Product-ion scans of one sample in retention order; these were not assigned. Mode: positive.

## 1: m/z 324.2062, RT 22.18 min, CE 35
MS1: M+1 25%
212.0981 3
268.1672 100
278.9716 1
305.9872 2

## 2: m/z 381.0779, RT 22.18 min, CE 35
130.9087 16
219.0444 29
249.0335 54
279.1014 19
291.1075 24
317.0305 36
319.2951 61
335.1281 100
337.1418 69
351.1157 64
361.1022 19
362.4404 21
363.1017 96
369.3734 17

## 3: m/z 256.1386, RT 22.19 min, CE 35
130.1491 35
130.9923 5
151.9867 6
156.1866 5
194.0177 5
195.8065 4
197.0247 6
208.1397 5
212.0987 6
219.8647 17
226.2151 5
228.1305 13
238.1308 96
239.0486 100

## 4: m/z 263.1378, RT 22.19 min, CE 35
130.9975 19
133.1479 14
148.9978 5
163.1628 4
172.9329 6
174.9861 7
176.8465 7
182.8846 8
217.0546 75
219.9771 4
221.1612 4
226.9888 6
234.9844 18
245.0221 100

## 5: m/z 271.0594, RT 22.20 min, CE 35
125.0627 8
144.9343 8
152.9524 39
157.9508 5
187.0708 5
203.0000 100
210.0791 6
211.0792 8
224.9983 10
229.1456 15
230.0164 11
241.2691 5
243.0612 5
253.0002 53

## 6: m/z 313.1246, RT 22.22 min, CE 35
130.9916 6
147.0724 7
165.0600 11
183.0044 100
191.0745 2
223.0288 3
267.0132 3
269.1354 2
271.2684 2
272.0113 10
276.9953 2
285.1348 3
295.1041 14
296.1155 3

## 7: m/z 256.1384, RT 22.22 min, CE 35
124.0907 10
129.9977 51
156.0596 8
175.0490 8
190.9879 11
191.7720 8
195.9697 9
199.0988 10
208.1214 18
212.0137 20
214.8872 43
228.0145 16
237.9790 100
238.8984 73

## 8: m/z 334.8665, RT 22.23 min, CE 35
136.9754 5
141.0184 4
154.1116 7
155.1182 5
173.1117 7
244.1194 3
288.1840 7
288.8652 33
298.0607 4
299.1261 9
303.7278 5
314.8488 3
316.1312 100
317.1938 37

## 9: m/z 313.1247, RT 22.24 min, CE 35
130.9762 7
147.0584 5
165.0564 7
180.8399 3
182.9553 100
189.0241 1
223.0236 2
239.1105 2
267.0013 4
272.0179 14
279.2926 2
285.1782 4
295.1942 16
304.0347 2

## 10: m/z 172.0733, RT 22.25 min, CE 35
73.0119 3
88.0613 4
89.1112 10
90.0899 26
102.0541 5
111.8552 7
125.9757 26
127.9768 18
135.9427 3
139.8472 11
144.1532 21
151.1825 9
154.0449 100
157.1519 4

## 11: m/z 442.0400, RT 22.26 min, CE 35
215.0988 9
215.7995 10
321.9492 8
352.3867 9
358.2858 6
370.0860 100
378.6766 21
389.2314 12
395.7514 33
398.3047 27
400.8993 10
406.1272 13
409.0661 11
424.0764 65

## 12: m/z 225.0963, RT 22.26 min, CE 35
86.8839 4
104.9700 1
120.9397 4
132.9378 2
136.9661 2
138.8905 2
161.0553 3
164.9531 1
178.9081 2
183.8699 1
189.0625 4
197.0472 2
206.9638 100
209.1208 5

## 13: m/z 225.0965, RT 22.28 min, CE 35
86.9590 4
118.9585 5
120.8683 4
137.0278 2
138.9191 2
147.0257 1
160.9915 4
179.0607 3
182.9556 1
188.9282 3
196.9901 2
206.9824 100
208.2318 1
209.0669 4

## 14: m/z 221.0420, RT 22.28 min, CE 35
104.9942 20
121.0478 12
122.0288 29
123.0368 49
135.0323 7
147.0027 6
161.0122 8
164.9177 13
175.1020 32
176.9256 11
179.1030 9
190.8949 8
193.0746 100
203.1884 90

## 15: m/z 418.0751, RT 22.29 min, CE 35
199.9252 40
254.0879 100
280.1173 26
286.2292 36
291.9669 49
312.3283 24
322.2256 96
354.9898 48
357.0069 30
358.2122 67
372.0888 44
373.6685 47
375.0144 26
400.1902 55

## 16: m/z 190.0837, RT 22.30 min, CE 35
111.0072 2
129.0174 5
131.0578 100
134.1471 3
144.0133 17
144.9571 4
146.9703 11
148.0486 24
149.0385 4
160.0908 4
161.9031 3
169.1311 3
172.0560 48
173.0182 8

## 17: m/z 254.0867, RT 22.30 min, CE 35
108.8750 3
145.9756 3
163.1332 2
190.0670 4
193.1590 2
195.1303 2
208.0531 10
208.8907 3
211.0465 4
215.8796 5
218.9223 100
226.1345 3
234.9792 2
235.9855 49

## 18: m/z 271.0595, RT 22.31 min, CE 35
152.9502 17
162.9945 3
165.0349 3
173.0068 8
197.1757 3
203.0094 100
225.1416 9
229.0983 13
230.0136 9
235.2700 4
243.1854 7
252.1965 7
253.0686 39
271.0559 66

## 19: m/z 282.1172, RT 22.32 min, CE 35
126.1245 4
165.1068 4
173.9459 14
177.0636 4
182.1271 5
187.9923 8
199.9019 100
201.1652 13
220.0196 8
236.0240 33
237.0977 6
238.9241 6
264.2428 58
265.9218 80

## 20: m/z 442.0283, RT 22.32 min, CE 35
150.9660 38
209.0816 23
269.0699 20
287.3571 27
291.9565 22
307.2243 21
327.3035 23
340.2029 51
361.6735 42
370.0150 100
396.0605 61
406.3415 43
413.4609 20
424.0698 60

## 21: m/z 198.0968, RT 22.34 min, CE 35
66.9743 23
69.0268 57
80.9821 63
82.9869 100
93.0236 54
94.9444 51
96.9922 94
100.0688 29
107.0777 71
111.0152 38
114.0830 35
121.0033 61
124.9938 32
180.0173 85

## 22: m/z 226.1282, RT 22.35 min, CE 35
86.9336 1
120.0330 2
120.8717 1
162.9636 7
166.1103 1
180.0846 1
181.0294 2
184.9175 3
191.0739 2
196.0729 2
208.0698 46
208.8540 100
210.0659 2
217.1807 2

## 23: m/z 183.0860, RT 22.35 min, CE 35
68.9967 2
98.9350 2
110.9903 2
129.0287 6
137.0360 10
141.9616 5
146.9521 31
164.9032 100

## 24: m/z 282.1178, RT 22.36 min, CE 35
161.9601 15
167.8000 15
169.9188 17
199.9057 100
201.2307 21
220.0145 16
235.9955 40
237.2049 19
241.0940 21
258.9306 13
263.1333 26
264.0079 66
265.0833 54
266.0369 62

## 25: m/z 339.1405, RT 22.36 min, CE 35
130.8993 100
132.9039 28
177.0167 35
188.8848 7
190.9562 7
201.9767 5
207.0813 33
208.8895 20
272.1833 5
293.0580 57
297.0382 7
303.1862 9
311.0919 9
321.1639 39

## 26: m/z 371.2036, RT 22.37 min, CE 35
132.9999 100
177.0706 6
209.0997 13
223.0492 7
231.2269 6
236.9807 11
238.9106 14
264.8926 5
309.1394 12
324.0852 5
325.1065 13
353.0050 22
354.9561 26
362.8795 14

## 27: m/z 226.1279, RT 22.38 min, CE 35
119.9813 1
143.9759 1
162.9807 8
180.0718 3
181.0165 1
185.0108 3
190.0603 2
207.9689 23
208.8367 100

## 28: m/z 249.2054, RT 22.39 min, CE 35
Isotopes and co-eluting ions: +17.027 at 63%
101.0217 7
114.9215 28
116.8730 12
135.0395 3
158.9090 3
172.9240 100
174.8445 7
189.1392 4
193.0293 2
203.0226 5
213.0370 3
221.1138 4
226.1137 2
231.0891 35

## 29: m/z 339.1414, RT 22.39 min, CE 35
131.0063 100
132.9478 16
149.0989 4
177.0686 23
189.0568 7
190.9827 9
207.1340 32
208.8566 12
249.1002 5
292.9382 56
295.2491 7
297.1198 5
311.3209 7
321.1358 48

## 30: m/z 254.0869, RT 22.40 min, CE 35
123.9037 4
150.1792 7
182.2039 3
190.2187 6
194.1424 3
205.9796 4
208.1472 4
209.1365 7
210.0476 5
218.8469 93
226.0790 4
234.9792 5
235.9971 62
236.9126 100

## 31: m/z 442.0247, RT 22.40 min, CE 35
279.1422 26
305.6881 24
311.1558 52
315.1241 29
338.1330 31
339.0192 28
347.2496 100
353.2922 30
364.7182 33
370.1589 79
395.9159 64
397.1303 22
398.2971 23
424.2880 69

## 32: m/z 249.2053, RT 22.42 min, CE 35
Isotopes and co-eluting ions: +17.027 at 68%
100.8797 7
114.9073 35
116.9520 13
122.9802 3
135.0625 3
172.9521 100
174.9346 7
189.0371 3
191.0386 2
193.1226 3
202.9343 5
207.0731 7
220.9604 3
231.1375 34

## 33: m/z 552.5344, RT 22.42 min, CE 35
182.9936 100
184.8611 25
255.1788 30
282.1628 30
401.1726 21
409.8768 37
418.0212 15
422.3116 87
449.0649 20
490.9732 48
517.2147 26
534.0246 53
534.6464 19
536.1652 21

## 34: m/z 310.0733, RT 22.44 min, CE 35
130.0378 6
130.9425 100
163.0122 9
179.8586 36
181.0183 16
193.1063 9
244.9998 52
264.0793 12
272.1094 41
277.9095 45
278.6959 10
291.1192 7
292.0924 12
300.9783 93

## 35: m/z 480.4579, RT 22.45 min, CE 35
183.0487 67
245.1829 88
260.8229 38
261.9701 57
310.1418 55
319.1710 62
335.1676 45
349.9389 63
373.1962 56
376.2144 67
390.2007 100
394.2950 34
417.0600 45
418.2954 38

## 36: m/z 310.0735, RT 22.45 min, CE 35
130.9105 92
163.0633 8
179.9429 16
181.0620 13
193.0009 10
244.9773 28
264.1011 11
271.8931 35
272.7625 6
277.9828 42
278.7711 6
291.9914 13
301.0413 100
301.7144 9

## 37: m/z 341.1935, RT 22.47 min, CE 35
133.0218 77
164.9062 7
192.9149 7
208.8185 17
219.1349 8
236.7842 11
281.1063 9
295.0057 13
298.0449 8
299.8094 7
311.0413 10
312.7850 16
323.2433 100
324.2853 7

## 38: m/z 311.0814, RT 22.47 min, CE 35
130.9742 17
133.1525 4
162.9454 21
167.1224 6
170.9810 19
180.9613 100
189.1474 21
235.0312 17
272.8622 6
275.1219 3
278.6971 10
283.1413 3
293.0714 32
302.2036 4

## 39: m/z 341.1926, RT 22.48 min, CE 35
133.0464 100
179.1461 12
201.0965 12
210.9367 8
213.1320 8
225.2281 8
269.0992 9
283.1122 21
297.0251 15
298.2579 12
300.3257 8
313.3291 15
323.1873 72
324.6502 12

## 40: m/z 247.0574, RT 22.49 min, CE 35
120.8719 12
156.9266 9
158.9849 11
163.1688 8
169.0160 7
170.9789 8
173.0161 8
186.9516 11
201.0467 17
203.0065 7
204.9394 10
219.1570 14
229.1500 100
232.0849 23

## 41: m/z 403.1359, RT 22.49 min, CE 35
219.0132 13
223.0359 10
241.2291 9
247.0778 11
266.9445 8
271.0185 10
273.1914 18
295.0774 8
329.0270 10
357.2757 22
359.2355 15
367.1792 18
383.2374 24
385.0544 100

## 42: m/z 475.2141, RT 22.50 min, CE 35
266.9364 28
271.0322 42
295.2523 26
306.9802 39
324.9710 22
345.1637 57
359.1720 24
395.9646 43
413.0111 24
429.0001 100
439.2597 63
443.3938 21
457.1763 64
459.2379 41

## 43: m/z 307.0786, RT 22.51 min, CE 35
126.9419 5
131.1346 9
133.0437 5
145.0959 9
162.9225 7
173.1125 5
200.8902 5
208.9973 14
217.0272 5
247.0593 8
253.1925 12
261.0051 56
271.1210 8
289.2223 100

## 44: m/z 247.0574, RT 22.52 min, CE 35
84.9781 6
159.0874 5
163.1919 6
173.0099 4
175.0203 3
187.1969 6
201.1999 9
203.0562 3
205.0222 6
205.8503 4
219.1000 10
228.0476 4
229.0849 100
232.0779 14

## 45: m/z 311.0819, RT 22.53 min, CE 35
130.9325 23
132.0691 3
133.1151 3
144.9991 4
163.0187 21
167.1000 6
171.1040 14
181.0489 100
189.0018 18
235.1397 16
246.2099 3
279.2680 6
293.0376 25
301.7819 22

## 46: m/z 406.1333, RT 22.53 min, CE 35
180.1208 4
181.1365 12
183.2089 5
227.1028 100
256.9023 3
273.8625 7
330.2356 5
358.0597 3
359.9778 58
364.2909 5
370.2043 4
375.8163 3
387.6728 5
396.4109 12

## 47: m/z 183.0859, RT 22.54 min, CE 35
111.9272 1
123.8901 2
124.9850 1
137.1826 4
138.0259 14
139.9674 3
142.8810 7
147.9672 9
156.0932 2
165.9073 100
174.9817 1

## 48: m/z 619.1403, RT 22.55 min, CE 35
277.0312 2
359.0286 90
360.1116 1
413.2000 3
437.1085 1
471.1699 8
489.1588 100
490.2695 1
543.0051 2
601.1920 27

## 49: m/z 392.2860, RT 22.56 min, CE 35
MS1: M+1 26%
148.8702 100
150.0485 58
166.9817 25
167.9453 10
208.8565 5
261.7617 21
278.8419 14
279.9924 29
332.0186 4
338.6967 4
346.0807 28
346.9702 9
374.3943 15
375.1472 8

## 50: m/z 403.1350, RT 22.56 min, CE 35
146.9171 25
204.2204 16
218.9597 25
241.1370 21
255.1441 32
272.8606 50
313.0607 10
320.1339 20
328.9941 13
344.8900 16
356.3677 18
357.2879 36
359.2159 10
384.9836 100

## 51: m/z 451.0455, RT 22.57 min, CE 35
157.0114 63
165.0069 17
183.0630 25
244.9297 25
289.0825 43
303.0760 24
319.0582 17
346.2460 20
365.2234 22
391.1898 85
405.2362 18
410.0849 13
420.7870 14
432.9641 100

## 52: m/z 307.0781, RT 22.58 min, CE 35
133.1139 3
144.9906 13
201.0656 9
208.8307 7
217.0390 3
218.8191 4
241.1801 3
247.0157 5
253.0056 8
260.9411 55
265.9049 14
271.1647 6
279.1092 3
289.1195 100

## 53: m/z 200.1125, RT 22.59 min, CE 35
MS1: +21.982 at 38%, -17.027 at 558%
70.0329 7
94.0368 6
95.9535 7
97.0873 13
112.0556 5
138.0184 5
153.0081 6
155.9683 7
158.9283 100
164.0928 15
172.1006 7
176.9702 11
182.0141 75
183.0326 63

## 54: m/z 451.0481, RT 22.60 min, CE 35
156.8638 22
165.0441 32
244.9581 29
247.1405 13
253.0722 29
289.0699 59
311.0476 13
319.2207 42
321.2448 26
353.1271 13
361.0050 21
391.1293 50
407.2189 43
433.1369 100

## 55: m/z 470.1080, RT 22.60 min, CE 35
276.0573 7
305.9736 1
307.3444 1
313.2081 1
322.1064 2
323.0200 2
333.9330 2
335.7690 10
360.1323 5
378.0463 18
424.0638 100
425.9077 1
451.2394 1

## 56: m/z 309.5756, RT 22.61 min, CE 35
130.0197 10
130.9581 100
133.0741 15
177.0432 22
199.0011 7
203.0380 21
220.9008 19
244.8700 52
263.0642 65
271.8702 36
277.9275 62
280.8460 9
291.0467 26
301.2132 92

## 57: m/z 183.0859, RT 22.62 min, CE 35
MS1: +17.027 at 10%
99.0374 2
111.0035 2
128.9001 7
137.0243 8
141.9416 6
146.9935 40
165.0389 100

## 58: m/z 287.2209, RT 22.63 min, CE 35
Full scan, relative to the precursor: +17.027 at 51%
124.9942 100
155.0483 10
171.1984 14
199.2317 12
203.1722 95
223.1031 11
224.9279 28
227.0845 13
240.8896 18
245.0109 10
259.1348 10
268.2910 18
269.1686 51
272.1721 11

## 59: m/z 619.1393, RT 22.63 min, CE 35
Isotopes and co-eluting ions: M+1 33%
213.0015 1
359.0427 68
360.2737 1
413.0940 3
439.1102 2
471.1332 6
488.3204 5
489.0833 100
490.1177 1
543.2678 3
601.1945 16

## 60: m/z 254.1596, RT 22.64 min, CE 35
104.0037 2
134.1768 2
137.0299 3
176.0967 2
207.9421 2
209.0066 2
210.1471 2
213.0172 4
218.8913 100
222.1911 2
226.2809 3
236.0027 61
236.7354 94
242.2563 4

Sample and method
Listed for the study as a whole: Petroselinum crispum, blank sample
Instrument: LTQ-FT (Thermo Fisher Scientific)
Sample: treatment: greenhouse grown, 15N labeled; cultivar: Paramount; organism: Petroselinum crispum; tissue: shoot
Title: LC-MS analysis of parsley
